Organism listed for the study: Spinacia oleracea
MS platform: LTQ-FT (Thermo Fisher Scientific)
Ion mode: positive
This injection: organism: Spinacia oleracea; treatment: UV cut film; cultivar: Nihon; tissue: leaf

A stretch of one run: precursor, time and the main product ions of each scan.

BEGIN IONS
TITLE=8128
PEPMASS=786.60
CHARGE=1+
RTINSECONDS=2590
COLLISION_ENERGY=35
243.35 2
373.99 2
379.69 4
387.31 6
418.36 3
445.29 10
504.45 100
522.34 71
603.43 6
644.51 12
645.38 3
659.17 6
663.03 2
768.10 9
END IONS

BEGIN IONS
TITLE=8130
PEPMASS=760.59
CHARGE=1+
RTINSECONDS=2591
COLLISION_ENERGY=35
326.41 11
476.44 76
477.57 10
478.48 17
494.53 17
501.53 13
506.22 34
524.40 100
532.57 11
575.47 29
577.22 20
619.66 24
675.53 12
742.30 29
END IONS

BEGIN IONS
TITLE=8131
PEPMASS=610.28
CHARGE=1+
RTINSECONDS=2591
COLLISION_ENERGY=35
174.14 3
195.05 20
236.20 8
365.23 14
366.27 7
368.19 11
397.21 100
398.21 27
436.19 14
448.17 96
449.19 26
577.21 23
578.21 9
591.21 3
END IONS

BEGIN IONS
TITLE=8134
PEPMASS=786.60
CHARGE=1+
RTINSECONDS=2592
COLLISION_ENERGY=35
444.50 8
478.34 4
504.30 100
504.92 1
522.33 36
601.37 3
603.79 5
627.21 10
645.55 7
674.34 10
679.71 5
726.00 9
739.61 3
767.70 3
END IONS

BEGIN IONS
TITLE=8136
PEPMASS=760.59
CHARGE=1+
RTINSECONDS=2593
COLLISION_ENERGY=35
307.01 17
371.23 16
476.47 69
496.37 43
506.50 77
524.29 100
538.31 17
575.39 24
577.38 26
592.49 16
598.45 13
618.29 64
619.52 27
649.53 17
END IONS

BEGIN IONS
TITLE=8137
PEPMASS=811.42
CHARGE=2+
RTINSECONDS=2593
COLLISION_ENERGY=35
666.04 23
679.81 34
680.47 40
722.64 20
727.58 8
736.51 100
737.39 23
787.72 10
793.17 8
1065.43 10
1164.47 18
1165.46 14
1221.46 12
1222.42 9
END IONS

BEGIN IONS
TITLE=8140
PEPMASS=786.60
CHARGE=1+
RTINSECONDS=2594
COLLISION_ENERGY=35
247.66 18
445.39 7
502.48 5
504.39 100
506.20 27
522.40 59
557.30 8
579.23 10
601.22 8
603.73 17
624.52 7
645.49 26
650.15 13
749.98 7
END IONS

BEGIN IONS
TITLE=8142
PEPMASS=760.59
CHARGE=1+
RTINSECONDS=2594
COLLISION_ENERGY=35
239.26 16
268.09 24
383.16 20
476.41 100
494.37 25
500.52 14
504.23 30
506.21 37
518.32 13
524.34 92
575.37 17
577.42 57
619.54 28
662.44 16
END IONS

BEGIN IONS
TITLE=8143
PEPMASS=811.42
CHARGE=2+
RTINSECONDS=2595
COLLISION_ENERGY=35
666.09 26
666.88 10
679.75 47
680.47 67
722.58 27
736.27 65
736.94 100
788.17 24
793.24 10
1065.35 11
1164.41 24
1165.44 21
1221.52 15
1222.50 14
END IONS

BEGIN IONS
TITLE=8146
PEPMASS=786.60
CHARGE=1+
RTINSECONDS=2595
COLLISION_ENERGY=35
445.42 8
504.40 100
522.37 32
553.96 36
584.38 11
601.39 6
603.45 8
617.53 6
623.92 5
645.19 20
687.71 5
726.79 18
736.76 21
768.05 6
END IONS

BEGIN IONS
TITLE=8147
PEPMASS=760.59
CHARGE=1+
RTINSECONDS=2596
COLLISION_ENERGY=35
266.14 12
476.40 80
477.72 32
496.26 32
501.36 64
504.52 100
506.40 97
524.50 59
577.61 26
598.27 14
618.39 63
619.39 39
667.27 21
727.83 17
END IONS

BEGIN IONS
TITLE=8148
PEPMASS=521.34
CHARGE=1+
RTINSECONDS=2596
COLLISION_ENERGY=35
184.12 50
185.18 6
258.25 1
345.13 2
502.32 51
503.32 100
END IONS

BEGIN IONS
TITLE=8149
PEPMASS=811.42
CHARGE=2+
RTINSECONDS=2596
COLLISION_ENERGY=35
665.80 10
666.45 21
680.09 65
680.96 15
722.63 16
728.26 7
736.64 100
737.44 19
788.16 16
1065.34 10
1164.53 14
1165.48 16
1221.42 8
1222.44 9
END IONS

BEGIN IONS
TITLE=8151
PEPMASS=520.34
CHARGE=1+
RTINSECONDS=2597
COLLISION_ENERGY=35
184.07 32
502.30 100
END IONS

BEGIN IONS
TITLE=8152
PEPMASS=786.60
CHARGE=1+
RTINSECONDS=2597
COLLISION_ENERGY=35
340.97 4
348.58 5
446.97 4
497.15 6
503.36 6
504.33 100
522.39 68
566.61 9
603.25 6
607.84 5
610.10 3
642.34 4
767.49 7
768.81 20
END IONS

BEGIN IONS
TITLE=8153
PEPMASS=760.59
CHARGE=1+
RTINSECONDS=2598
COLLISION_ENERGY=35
425.55 19
476.10 90
478.30 44
494.04 38
506.67 38
524.24 100
546.06 18
577.64 25
618.57 42
619.58 15
626.19 17
630.81 34
633.70 20
741.92 24
END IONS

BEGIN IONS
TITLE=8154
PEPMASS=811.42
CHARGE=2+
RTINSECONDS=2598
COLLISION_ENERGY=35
666.09 25
680.04 74
680.95 11
722.92 13
736.58 100
737.37 26
788.48 14
793.16 9
1065.38 11
1066.36 9
1164.45 18
1165.51 23
1221.42 10
1222.47 11
END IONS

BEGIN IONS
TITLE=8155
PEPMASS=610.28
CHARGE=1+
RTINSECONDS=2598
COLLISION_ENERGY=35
174.11 3
195.07 18
224.17 3
236.19 10
365.25 14
366.32 4
368.15 11
397.22 96
398.21 24
436.11 13
448.18 100
449.27 21
577.21 24
578.29 9
END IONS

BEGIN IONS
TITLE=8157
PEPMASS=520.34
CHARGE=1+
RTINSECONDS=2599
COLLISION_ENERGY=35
184.19 38
502.30 100
END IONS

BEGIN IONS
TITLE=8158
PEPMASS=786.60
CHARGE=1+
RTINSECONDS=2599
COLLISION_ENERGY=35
309.38 3
332.24 4
445.13 17
476.32 8
504.38 100
520.15 6
522.19 42
530.13 4
603.58 9
613.64 5
645.27 18
659.12 16
673.56 3
708.09 9
END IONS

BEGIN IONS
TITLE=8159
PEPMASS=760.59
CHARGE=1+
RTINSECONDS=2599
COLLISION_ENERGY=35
250.06 15
265.01 11
417.14 12
476.55 83
496.30 43
504.70 16
506.49 31
524.45 100
537.30 19
577.72 18
610.41 17
618.53 11
619.68 77
640.05 11
END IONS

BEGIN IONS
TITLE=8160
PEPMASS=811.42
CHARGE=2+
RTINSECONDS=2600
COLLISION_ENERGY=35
666.08 23
680.05 73
680.94 8
722.58 16
727.68 6
736.56 100
737.49 15
788.06 15
793.28 9
1065.35 9
1164.44 19
1165.48 14
1221.42 8
1222.46 8
END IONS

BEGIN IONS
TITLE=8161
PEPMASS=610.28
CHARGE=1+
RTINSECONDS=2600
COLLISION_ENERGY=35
174.24 3
195.11 18
236.25 9
365.24 14
366.29 5
368.14 12
397.22 100
398.24 23
436.19 12
448.18 100
449.20 22
577.24 23
578.22 8
592.21 4
END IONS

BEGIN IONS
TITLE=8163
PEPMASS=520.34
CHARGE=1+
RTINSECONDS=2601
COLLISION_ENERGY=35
184.09 39
502.40 100
END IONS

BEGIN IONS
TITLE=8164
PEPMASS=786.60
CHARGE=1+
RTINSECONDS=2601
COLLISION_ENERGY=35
388.74 19
488.79 9
504.35 100
522.31 40
553.56 6
578.58 7
603.38 15
613.50 15
624.55 6
645.37 32
687.62 7
726.39 13
750.85 9
768.06 10
END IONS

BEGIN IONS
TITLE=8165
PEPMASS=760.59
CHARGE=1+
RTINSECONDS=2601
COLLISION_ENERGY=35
281.16 22
430.86 12
455.32 14
476.54 95
494.02 17
506.42 70
524.34 100
565.31 19
577.45 19
584.47 12
616.97 12
618.52 20
726.17 16
728.35 12
END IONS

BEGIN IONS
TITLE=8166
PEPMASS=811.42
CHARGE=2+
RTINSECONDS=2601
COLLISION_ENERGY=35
666.10 22
679.81 35
680.48 40
722.61 18
727.67 6
736.58 100
737.46 20
788.03 15
793.18 9
1065.38 9
1164.46 22
1165.47 15
1221.50 9
1222.46 9
END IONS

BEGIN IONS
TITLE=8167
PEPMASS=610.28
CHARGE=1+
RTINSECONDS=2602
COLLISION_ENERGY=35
195.09 18
236.13 9
336.35 3
365.17 14
366.29 5
368.19 11
397.22 100
398.26 25
434.26 3
436.04 12
448.13 100
449.17 26
577.26 24
578.25 8
END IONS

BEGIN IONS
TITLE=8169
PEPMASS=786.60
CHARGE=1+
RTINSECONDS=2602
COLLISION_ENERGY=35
443.03 10
445.58 5
504.36 100
522.29 47
530.19 7
644.28 7
645.56 8
750.22 11
760.87 15
END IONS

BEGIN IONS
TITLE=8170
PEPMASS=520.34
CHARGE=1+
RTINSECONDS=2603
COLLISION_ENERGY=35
184.09 38
502.30 100
END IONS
